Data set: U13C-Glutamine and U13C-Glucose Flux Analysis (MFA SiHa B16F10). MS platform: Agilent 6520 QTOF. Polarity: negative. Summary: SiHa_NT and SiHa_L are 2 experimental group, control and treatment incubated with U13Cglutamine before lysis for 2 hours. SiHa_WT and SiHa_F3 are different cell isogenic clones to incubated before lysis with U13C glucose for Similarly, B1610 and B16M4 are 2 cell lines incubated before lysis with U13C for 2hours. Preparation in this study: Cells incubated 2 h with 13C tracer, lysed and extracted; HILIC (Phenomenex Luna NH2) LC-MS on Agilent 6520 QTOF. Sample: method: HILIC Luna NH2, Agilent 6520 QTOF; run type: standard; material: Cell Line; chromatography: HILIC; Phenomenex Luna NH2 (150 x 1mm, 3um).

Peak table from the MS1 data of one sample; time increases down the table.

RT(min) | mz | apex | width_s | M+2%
21.96 | 435.277 | 9.4e2 | 59 | -
21.96 | 271.098 | 8.0e2 | 29 | -
21.98 | 595.805 | 1.5e3 | 16 | -
21.98 | 159.890 | 7.3e2 | 9 | -
22.00 | 514.945 | 1.1e3 | 87 | -
22.00 | 340.900 | 8.6e2 | 23 | -
22.00 | 318.148 | 8.6e2 | 53 | -
22.00 | 426.021 | 8.4e2 | 72 | -
22.00 | 717.756 | 8.0e2 | 20 | -
22.01 | 595.796 | 1.8e3 | 56 | -
22.01 | 674.793 | 8.7e2 | 13 | -
22.01 | 168.963 | 7.8e2 | 24 | -
22.03 | 120.038 | 1.3e3 | 19 | -
22.05 | 233.042 | 1.2e3 | 13 | -
22.06 | 265.003 | 1.0e3 | 50 | -
22.06 | 210.922 | 8.4e2 | 9 | -
22.06 | 465.285 | 8.2e2 | 79 | -
22.06 | 648.814 | 7.9e2 | 48 | -
22.08 | 613.786 | 1.3e3 | 244 | -
22.08 | 311.456 | 7.9e2 | 22 | -
22.10 | 317.892 | 1.2e3 | 83 | -
22.10 | 942.717 | 8.4e2 | 70 | -
22.13 | 254.905 | 1.2e3 | 10 | -
22.13 | 255.233 | 9.6e2 | 47 | -
22.13 | 702.797 | 9.4e2 | 53 | -
22.13 | 735.776 | 8.8e2 | 10 | -
22.13 | 381.906 | 8.0e2 | 47 | -
22.15 | 432.264 | 1.0e3 | 105 | -
22.15 | 475.038 | 8.5e2 | 5 | -
22.15 | 562.831 | 8.2e2 | 19 | -
22.16 | 475.309 | 1.1e3 | 8 | -
22.16 | 295.888 | 9.4e2 | 25 | -
22.16 | 605.812 | 8.1e2 | 56 | -
22.16 | 177.893 | 7.4e2 | 16 | -
22.18 | 538.944 | 8.2e2 | 81 | -
22.20 | 727.793 | 7.9e2 | 35 | -
22.21 | 372.968 | 9.0e2 | 9 | -
22.21 | 261.126 | 8.2e2 | 16 | -
22.21 | 175.960 | 7.4e2 | 8 | -
22.21 | 607.381 | 7.4e2 | 17 | -
22.23 | 319.885 | 9.0e2 | 9 | -
22.23 | 448.267 | 7.9e2 | 34 | -
22.23 | 582.814 | 7.7e2 | 42 | -
22.23 | 372.961 | 7.6e2 | 9 | -
22.25 | 192.908 | 1.2e3 | 14 | -
22.25 | 285.047 | 1.1e3 | 51 | -
22.26 | 253.021 | 1.3e3 | 59 | -
22.26 | 778.773 | 1.0e3 | 32 | -
22.26 | 444.954 | 8.2e2 | 13 | -
22.26 | 285.099 | 8.1e2 | 11 | -
22.28 | 276.881 | 1.1e3 | 72 | -
22.28 | 491.803 | 9.1e2 | 11 | -
22.28 | 120.036 | 7.7e2 | 14 | -
22.30 | 254.956 | 8.8e2 | 16 | -
22.31 | 176.928 | 1.7e3 | 8 | -
22.33 | 473.290 | 9.1e2 | 28 | -
22.35 | 736.762 | 8.2e2 | 9 | -
22.36 | 379.907 | 1.3e3 | 71 | -
22.36 | 312.983 | 9.7e2 | 11 | -
22.36 | 150.937 | 9.5e2 | 7 | -
22.36 | 270.888 | 8.9e2 | 14 | -
22.36 | 779.778 | 7.4e2 | 8 | -
22.38 | 285.095 | 8.1e2 | 7 | -
22.40 | 1041.042 | 9.8e2 | 75 | -
22.40 | 434.294 | 7.3e2 | 25 | -
22.41 | 275.108 | 1.1e3 | 8 | -
22.43 | 438.886 | 8.0e2 | 21 | -
22.43 | 198.998 | 7.6e2 | 16 | -
22.43 | 417.870 | 7.6e2 | 31 | -
22.43 | 259.018 | 7.6e2 | 10 | -
22.45 | 198.955 | 1.0e3 | 23 | -
22.45 | 312.985 | 1.0e3 | 30 | -
22.46 | 358.879 | 1.6e3 | 58 | -
22.46 | 233.044 | 1.2e3 | 13 | -
22.46 | 864.738 | 1.1e3 | 50 | -
22.46 | 192.069 | 1.1e3 | 43 | -
22.46 | 698.762 | 9.0e2 | 14 | -
22.46 | 168.965 | 8.2e2 | 25 | -
22.46 | 175.957 | 7.9e2 | 13 | -
22.46 | 882.745 | 7.7e2 | 98 | -
22.48 | 762.764 | 1.2e3 | 57 | -
22.48 | 356.998 | 1.0e3 | 16 | -
22.48 | 514.952 | 9.0e2 | 6 | -
22.48 | 840.742 | 8.5e2 | 75 | -
22.48 | 435.276 | 8.0e2 | 53 | -
22.48 | 210.921 | 7.9e2 | 16 | -
22.50 | 176.977 | 9.2e2 | 5 | -
22.50 | 141.015 | 8.8e2 | 30 | -
22.50 | 277.120 | 8.4e2 | 5 | -
22.51 | 376.860 | 9.0e2 | 40 | -
22.51 | 717.756 | 8.2e2 | 19 | -
22.51 | 417.874 | 8.0e2 | 8 | -
22.53 | 264.008 | 1.5e3 | 114 | -
22.53 | 276.930 | 9.7e2 | 52 | -
22.55 | 260.920 | 1.6e3 | 19 | -
22.55 | 379.909 | 1.5e3 | 7 | -
22.55 | 491.804 | 1.0e3 | 42 | -
22.58 | 157.124 | 9.5e2 | 23 | -
22.58 | 538.806 | 8.8e2 | 48 | -
22.60 | 598.821 | 1.2e3 | 96 | -
22.60 | 1041.034 | 7.6e2 | 16 | -
22.60 | 318.512 | 7.4e2 | 8 | -
22.61 | 595.797 | 1.8e3 | 13 | -
22.61 | 942.717 | 8.9e2 | 26 | -
22.61 | 593.774 | 8.4e2 | 7 | -
22.63 | 138.936 | 1.8e3 | 26 | -
22.63 | 516.819 | 1.3e3 | 9 | -
22.63 | 562.830 | 8.9e2 | 7 | -
22.66 | 400.864 | 1.4e3 | 84 | -
22.66 | 134.972 | 1.4e3 | 47 | -
22.68 | 595.806 | 1.8e3 | 13 | -
22.68 | 150.936 | 1.2e3 | 46 | -
22.68 | 198.952 | 1.2e3 | 10 | -
22.68 | 361.192 | 8.4e2 | 11 | -
22.68 | 255.235 | 8.2e2 | 12 | -
22.70 | 275.881 | 1.6e3 | 131 | -
22.70 | 177.040 | 9.5e2 | 12 | -
22.70 | 664.782 | 9.1e2 | 42 | -
22.70 | 648.805 | 7.3e2 | 8 | -
22.70 | 820.735 | 7.3e2 | 56 | -
22.71 | 354.859 | 1.8e3 | 11 | -
22.71 | 459.314 | 8.2e2 | 7 | -
22.71 | 406.248 | 8.0e2 | 51 | -
22.73 | 983.002 | 1.5e3 | 49 | -
22.73 | 168.963 | 1.0e3 | 14 | -
22.73 | 248.971 | 1.0e3 | 28 | -
22.75 | 192.910 | 1.3e3 | 40 | -
22.75 | 120.039 | 9.0e2 | 37 | -
22.75 | 448.269 | 7.6e2 | 19 | -
22.76 | 623.822 | 1.4e3 | 112 | -
22.76 | 576.823 | 1.1e3 | 78 | -
22.76 | 708.775 | 9.2e2 | 64 | -
22.78 | 376.858 | 1.0e3 | 40 | -
22.78 | 543.851 | 9.4e2 | 61 | -
22.78 | 605.813 | 8.0e2 | 19 | -
22.78 | 803.777 | 7.5e2 | 30 | -
22.79 | 319.887 | 1.3e3 | 39 | -
22.81 | 521.846 | 1.4e3 | 42 | -
22.81 | 208.071 | 1.1e3 | 83 | -
22.81 | 285.097 | 9.8e2 | 15 | -
22.81 | 582.807 | 8.3e2 | 7 | -
22.81 | 210.924 | 7.6e2 | 25 | -
22.81 | 334.144 | 7.3e2 | 30 | -
22.83 | 434.971 | 1.1e3 | 53 | -
22.83 | 812.746 | 9.8e2 | 123 | -
22.83 | 444.951 | 9.5e2 | 37 | -
22.83 | 865.739 | 8.8e2 | 37 | -
22.84 | 735.769 | 1.2e3 | 143 | -
22.84 | 175.960 | 7.9e2 | 13 | -
22.86 | 624.820 | 1.2e3 | 67 | -
22.86 | 438.890 | 7.7e2 | 8 | -
22.88 | 492.802 | 9.1e2 | 54 | -
22.89 | 417.872 | 9.1e2 | 58 | -
22.89 | 423.279 | 8.9e2 | 14 | -
22.89 | 176.973 | 8.9e2 | 5 | -
22.91 | 595.796 | 1.8e3 | 6 | -
22.91 | 400.861 | 1.4e3 | 9 | -
22.93 | 275.881 | 1.3e3 | 7 | -
22.93 | 716.760 | 1.2e3 | 161 | -
22.93 | 742.758 | 1.0e3 | 96 | -
22.94 | 255.232 | 9.3e2 | 22 | -
22.94 | 422.862 | 9.2e2 | 65 | -
22.94 | 382.906 | 8.1e2 | 62 | -
22.94 | 641.785 | 7.8e2 | 32 | -
22.94 | 555.817 | 7.5e2 | 78 | -
22.96 | 320.887 | 1.0e3 | 65 | -
22.96 | 265.005 | 9.5e2 | 6 | -
22.98 | 459.830 | 1.1e3 | 53 | -
22.98 | 318.150 | 8.4e2 | 51 | -
22.99 | 176.925 | 1.6e3 | 23 | -
22.99 | 312.985 | 1.1e3 | 8 | -
22.99 | 839.745 | 1.1e3 | 188 | -
22.99 | 432.839 | 9.9e2 | 9 | -
22.99 | 248.973 | 8.7e2 | 42 | -
22.99 | 503.837 | 7.7e2 | 43 | -
23.01 | 598.827 | 1.3e3 | 24 | -
23.01 | 778.776 | 1.0e3 | 39 | -
23.01 | 295.888 | 9.4e2 | 56 | -
23.01 | 603.816 | 9.1e2 | 52 | -
23.01 | 157.123 | 8.7e2 | 37 | -
23.03 | 192.070 | 1.3e3 | 43 | -
23.03 | 691.976 | 7.3e2 | 60 | -
23.04 | 621.825 | 1.8e3 | 243 | -
23.04 | 595.803 | 1.6e3 | 22 | -
23.04 | 717.762 | 1.1e3 | 44 | -
23.04 | 198.954 | 1.1e3 | 55 | -
23.04 | 562.832 | 1.1e3 | 11 | -
23.04 | 484.873 | 8.8e2 | 7 | -
23.06 | 276.930 | 9.6e2 | 41 | -
23.06 | 492.803 | 9.5e2 | 32 | -
23.06 | 743.762 | 7.4e2 | 23 | -
23.08 | 138.938 | 1.4e3 | 9 | -
23.08 | 475.304 | 1.1e3 | 45 | -
23.08 | 447.276 | 9.5e2 | 14 | -
23.08 | 196.994 | 7.4e2 | 10 | -
23.09 | 708.778 | 9.2e2 | 24 | -
23.09 | 340.898 | 9.0e2 | 6 | -
23.09 | 295.885 | 7.3e2 | 9 | -
23.09 | 741.763 | 7.3e2 | 30 | -
23.11 | 838.744 | 1.5e3 | 124 | -
